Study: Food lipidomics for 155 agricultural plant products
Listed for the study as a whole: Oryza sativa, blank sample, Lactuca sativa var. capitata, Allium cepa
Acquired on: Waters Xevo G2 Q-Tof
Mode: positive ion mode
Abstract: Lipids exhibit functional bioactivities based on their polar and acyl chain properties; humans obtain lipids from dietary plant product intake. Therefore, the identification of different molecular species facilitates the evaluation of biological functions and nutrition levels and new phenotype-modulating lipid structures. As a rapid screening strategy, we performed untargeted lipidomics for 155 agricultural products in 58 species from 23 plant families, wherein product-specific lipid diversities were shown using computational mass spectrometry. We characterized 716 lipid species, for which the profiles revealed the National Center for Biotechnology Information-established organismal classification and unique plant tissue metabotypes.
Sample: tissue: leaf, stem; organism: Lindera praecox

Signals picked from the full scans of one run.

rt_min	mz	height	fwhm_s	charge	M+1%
5.72	800.654	5.8e2	6	-	-
5.72	900.733	4.8e2	8	-	-
5.72	1000.705	4.4e2	4	-	-
5.72	981.751	3.8e2	4	-	-
5.72	926.722	3.4e2	3	-	-
5.72	866.698	3.4e2	7	-	-
5.74	391.289	1.0e3	27	-	-
5.74	685.582	7.2e2	5	-	-
5.74	759.557	6.0e2	6	-	-
5.74	167.034	4.5e2	13	-	-
5.74	697.482	3.7e2	9	-	-
5.75	977.748	1.8e3	3	-	-
5.75	894.696	1.5e3	6	-	-
5.75	962.756	8.1e2	6	-	-
5.75	875.735	7.7e2	6	-	-
5.75	149.931	7.4e2	22	-	-
5.75	961.733	6.1e2	8	-	-
5.75	828.608	5.9e2	6	-	-
5.75	692.526	5.8e2	8	-	-
5.75	745.584	3.5e2	5	-	-
5.77	716.524	1.1e3	8	-	-
5.77	942.741	8.2e2	6	1	86
5.77	848.597	5.0e2	5	-	-
5.77	887.682	4.4e2	5	-	-
5.77	943.717	3.6e2	5	-	-
5.77	660.584	3.3e2	5	-	-
5.78	134.060	1.7e3	4	-	-
5.78	629.551	1.6e3	5	-	-
5.78	1004.758	1.2e3	8	-	-
5.78	977.738	1.2e3	7	-	-
5.78	782.568	9.3e2	13	-	-
5.78	784.582	8.4e2	13	1	43
5.78	576.513	7.8e2	6	-	-
5.78	904.707	6.0e2	4	-	-
5.78	885.551	5.5e2	7	-	-
5.78	895.688	4.9e2	3	-	-
5.78	630.562	4.4e2	6	-	-
5.78	463.485	3.8e2	5	-	-
5.78	338.343	3.3e2	7	-	-
5.78	786.613	3.2e2	7	-	-
5.79	873.575	1.6e3	4	-	-
5.79	756.554	1.4e3	18	-	-
5.79	575.516	1.2e3	6	-	-
5.79	1051.732	9.2e2	5	-	-
5.79	1000.758	8.3e2	7	1	80
5.79	765.623	4.5e2	4	-	-
5.80	614.574	7.6e2	4	-	-
5.80	1005.780	6.8e2	5	-	-
5.80	831.663	6.0e2	4	-	-
5.80	905.564	5.5e2	5	-	-
5.80	944.745	3.2e2	7	-	-
5.81	614.564	1.0e3	5	-	-
5.81	788.636	7.4e2	3	-	-
5.81	892.560	3.9e2	5	-	-
5.81	845.696	3.5e2	11	-	-
5.82	486.472	1.8e3	4	-	-
5.82	1073.706	1.0e3	3	-	-
5.82	1027.784	7.7e2	2	-	-
5.82	149.025	6.6e2	8	-	-
5.83	486.464	1.4e3	5	-	-
5.83	540.515	6.7e2	3	-	-
5.83	926.743	5.6e2	4	-	-
5.83	874.586	4.3e2	3	-	-
5.83	716.512	3.8e2	3	-	-
5.83	673.481	3.3e2	6	-	-
5.84	1168.856	8.3e2	4	1	93
5.84	855.728	4.7e2	4	-	-
5.85	1066.785	1.5e3	6	1	51
5.85	1080.807	1.1e3	4	1	95
5.85	435.453	8.3e2	5	-	-
5.85	1122.820	6.5e2	4	1	88
5.85	1004.781	6.3e2	3	-	-
5.85	1052.539	4.3e2	3	-	-
5.85	1182.880	3.8e2	3	-	-
5.86	565.513	1.2e3	6	-	-
5.86	1096.796	8.4e2	4	-	-
5.86	188.956	6.5e2	6	-	-
5.86	645.577	3.6e2	6	-	-
5.87	582.543	1.4e3	5	-	-
5.87	758.571	1.0e3	8	-	-
5.87	1074.709	5.5e2	5	-	-
5.87	579.527	5.0e2	4	-	-
5.87	424.792	3.5e2	23	-	-
5.88	961.744	6.0e2	6	-	-
5.88	725.632	5.3e2	4	-	-
5.88	573.481	5.0e2	9	-	-
5.88	171.150	4.5e2	21	-	-
5.88	925.751	4.0e2	9	-	-
5.90	868.676	1.6e3	9	-	-
5.90	1226.717	1.2e3	6	-	-
5.90	169.131	7.2e2	5	-	-
5.90	954.746	7.2e2	5	-	-
5.90	962.751	6.4e2	7	-	-
5.90	170.129	5.9e2	11	-	-
5.90	692.513	4.8e2	14	-	-
5.90	638.576	3.9e2	5	-	-
5.90	935.584	3.3e2	6	-	-
5.92	836.699	1.8e3	7	-	-
5.92	869.691	1.6e3	5	1	31
5.92	640.580	1.4e3	6	-	-
